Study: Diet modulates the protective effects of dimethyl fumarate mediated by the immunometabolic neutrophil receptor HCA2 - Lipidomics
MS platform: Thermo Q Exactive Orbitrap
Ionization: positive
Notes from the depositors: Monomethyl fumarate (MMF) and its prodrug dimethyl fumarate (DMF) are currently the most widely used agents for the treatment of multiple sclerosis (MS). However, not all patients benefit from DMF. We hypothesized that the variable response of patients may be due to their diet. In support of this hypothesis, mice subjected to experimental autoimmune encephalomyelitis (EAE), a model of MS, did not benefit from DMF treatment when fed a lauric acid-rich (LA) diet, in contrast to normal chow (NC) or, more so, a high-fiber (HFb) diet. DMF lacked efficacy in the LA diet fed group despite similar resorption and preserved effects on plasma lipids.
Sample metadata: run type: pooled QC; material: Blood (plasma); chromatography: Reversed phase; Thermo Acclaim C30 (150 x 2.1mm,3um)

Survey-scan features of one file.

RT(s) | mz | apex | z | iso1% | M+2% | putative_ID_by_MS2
1284 | 605.550 | 6.8e7 | 1 | 41 | 10 |
1284 | 721.589 | 4.7e7 | 1 | 55 | 14 |
1284 | 935.803 | 2.9e7 | 1 | 65 | - |
1284 | 631.566 | 2.6e7 | 1 | 43 | 14 |
1284 | 1582.372 | 1.0e7 | - | - | - |
1286 | 878.818 | 4.6e8 | 1 | 62 | 20 |
1286 | 852.802 | 8.9e7 | 1 | 56 | 16 |
1286 | 1313.188 | 8.2e7 | - | - | - |
1286 | 883.773 | 5.9e7 | 1 | 60 | - | C55H104O6 [M+Na]+
1286 | 704.634 | 5.4e7 | 1 | 48 | 14 |
1286 | 383.367 | 3.8e7 | 1 | 28 | - | C28H47+
1286 | 956.864 | 3.7e7 | 1 | 70 | - | TG 58:4, C61H110O6 [M+NH4]+
1286 | 579.535 | 2.5e7 | 1 | 41 | 9 | C37H71O4+
1286 | 1327.202 | 2.4e7 | 1 | 96 | - |
1286 | 709.589 | 2.3e7 | - | - | - |
1286 | 675.607 | 1.7e7 | 1 | 50 | - |
1286 | 857.757 | 1.1e7 | 1 | 70 | - |
1286 | 982.878 | 1.1e7 | 1 | 56 | - |
1289 | 1339.202 | 2.4e7 | 1 | 108 | - |
1289 | 1943.727 | 1.8e7 | 1 | 77 | 39 |
1292 | 369.351 | 1.5e9 | 1 | 30 | 4 | C27H45+
1292 | 666.619 | 1.5e9 | 1 | 51 | 12 | CE 18:2, C45H76O2 [M+NH4]+
1292 | 1315.205 | 1.3e9 | 1 | 101 | 49 | C90H156NO4+
1292 | 1289.190 | 4.6e8 | 1 | 98 | 48 |
1292 | 671.573 | 1.9e8 | 1 | 53 | - |
1292 | 1017.936 | 1.0e8 | - | - | - |
1292 | 1963.786 | 8.4e7 | 1 | 157 | - |
1292 | 1937.771 | 6.0e7 | 1 | 151 | 110 |
1292 | 1911.756 | 3.8e7 | 1 | 151 | 108 |
1292 | 1298.179 | 2.5e7 | 1 | 86 | 47 |
1292 | 1294.144 | 2.3e7 | 1 | 101 | 53 |
1292 | 1237.156 | 2.3e7 | 1 | 88 | 45 |
1292 | 1273.167 | 1.1e7 | - | - | - |
1292 | 650.595 | 1.1e7 | - | - | - |
1295 | 692.634 | 2.0e8 | 1 | 50 | 13 |
1295 | 1320.157 | 7.6e7 | 1 | 95 | 52 |
1295 | 1968.735 | 1.7e7 | 1 | 143 | 108 |
1295 | 1989.799 | 1.6e7 | 1 | 128 | 102 |
1295 | 918.848 | 1.0e7 | 1 | 73 | - |
1297 | 1341.218 | 2.2e8 | 1 | 104 | 52 |
1297 | 697.589 | 6.3e7 | 1 | 52 | 15 |
1297 | 1367.234 | 3.0e7 | 1 | 101 | 58 |
1297 | 1346.172 | 2.9e7 | 1 | 97 | 54 |
1300 | 1329.219 | 4.2e7 | 1 | 100 | - |
1300 | 1303.205 | 3.0e7 | 1 | 102 | - |
1300 | 383.367 | 2.4e7 | - | - | - | C28H47+
1300 | 862.823 | 1.4e7 | 1 | 66 | - | C55H108NO5+
1300 | 1355.234 | 1.3e7 | 1 | 105 | 59 |
1300 | 565.555 | 1.1e7 | - | - | - |
1300 | 888.838 | 9.8e6 | 1 | 70 | - | C57H110NO5+
1303 | 906.849 | 6.6e7 | 1 | 62 | 21 | TG 54:1, C57H108O6 [M+NH4]+
1303 | 932.864 | 6.4e7 | 1 | 65 | 23 |
1303 | 958.880 | 5.6e7 | 1 | 69 | - | TG 58:3, C61H112O6 [M+NH4]+
1303 | 880.833 | 3.0e7 | 1 | 58 | 21 | TG 52:0, C55H106O6 [M+NH4]+
1303 | 911.804 | 1.0e7 | - | - | - |
1303 | 937.819 | 9.6e6 | 1 | 52 | - |
1306 | 984.896 | 1.8e7 | 1 | 68 | - | TG 60:4, C63H114O6 [M+NH4]+
1306 | 397.383 | 1.4e7 | 1 | 31 | - |
1309 | 1338.274 | 5.9e7 | 1 | 96 | - |
1309 | 680.633 | 4.2e7 | 1 | 51 | 13 |
1309 | 1352.293 | 1.2e7 | 1 | 92 | - |
1312 | 1326.279 | 7.4e8 | 1 | 96 | 48 |
1312 | 1319.236 | 6.8e8 | 1 | 98 | 49 |
1312 | 1976.883 | 1.6e8 | 1 | 148 | 107 |
1312 | 675.677 | 1.6e8 | - | - | - |
1312 | 1969.833 | 1.0e8 | 1 | 147 | - |
1312 | 1331.232 | 5.9e7 | 1 | 92 | 40 |
1312 | 1325.272 | 4.9e7 | - | - | - |
1312 | 1309.253 | 3.3e7 | 1 | 89 | 47 |
1312 | 1302.209 | 3.2e7 | - | - | - |
1312 | 1981.822 | 2.8e7 | - | - | - |
1315 | 369.351 | 8.0e8 | 1 | 30 | 4 | C27H45+
1315 | 668.634 | 2.7e8 | 1 | 50 | 13 | CE 18:1, C45H78O2 [M+NH4]+
1315 | 1019.952 | 7.9e7 | 1 | 78 | 30 |
1315 | 1950.874 | 5.6e7 | 1 | 146 | - |
1315 | 673.589 | 4.7e7 | 1 | 52 | 12 |
1315 | 1324.189 | 4.7e7 | 1 | 104 | 43 |
1315 | 1974.779 | 1.5e7 | 1 | 129 | - |
1315 | 1959.915 | 1.4e7 | - | - | - |
1315 | 864.837 | 1.0e7 | 1 | 49 | - |
1315 | 916.868 | 9.5e6 | 1 | 68 | - |
1317 | 1293.221 | 3.2e8 | 1 | 98 | 47 |
1317 | 1300.263 | 1.4e8 | 1 | 95 | 43 |
1317 | 1943.818 | 6.4e7 | 1 | 148 | 109 |
1317 | 1917.803 | 6.2e7 | 1 | 147 | 101 |
1317 | 1298.175 | 4.0e7 | 1 | 100 | 49 |
1317 | 642.618 | 3.2e7 | 1 | 49 | 11 |
1317 | 1926.859 | 2.4e7 | 1 | 50 | - |
1317 | 1276.194 | 2.3e7 | 1 | 97 | 50 |
1317 | 1305.218 | 1.8e7 | 1 | 87 | - |
1317 | 1948.765 | 1.8e7 | 1 | 151 | 46 |
1317 | 1955.810 | 1.6e7 | 1 | 132 | 88 |
1317 | 890.853 | 1.4e7 | 1 | 65 | - |
1317 | 1283.234 | 1.1e7 | 1 | 89 | 44 |
1320 | 1267.205 | 1.1e8 | 1 | 96 | 46 |
1320 | 1891.787 | 3.3e7 | 1 | 146 | 100 |
1320 | 960.896 | 2.4e7 | 1 | 68 | - |
1320 | 1272.160 | 2.3e7 | 1 | 91 | 42 |
1320 | 1922.752 | 2.3e7 | 1 | 151 | 77 |
1320 | 934.880 | 2.1e7 | 1 | 61 | 24 |
1320 | 1307.232 | 2.1e7 | 1 | 86 | - |
1320 | 986.911 | 2.0e7 | 1 | 74 | - | TG 60:3, C63H116O6 [M+NH4]+
1320 | 1250.177 | 1.8e7 | 1 | 102 | 52 |
1320 | 908.864 | 1.4e7 | 1 | 59 | 19 |
1320 | 1896.740 | 1.3e7 | 1 | 148 | 110 |
1320 | 1334.250 | 1.2e7 | 1 | 43 | 18 |
1329 | 619.604 | 9.9e6 | 1 | 46 | - |
1331 | 892.872 | 1.2e7 | 1 | 62 | 21 |
1339 | 1323.271 | 2.3e7 | 1 | 97 | 48 |
1339 | 1328.225 | 1.9e7 | 1 | 96 | 48 |
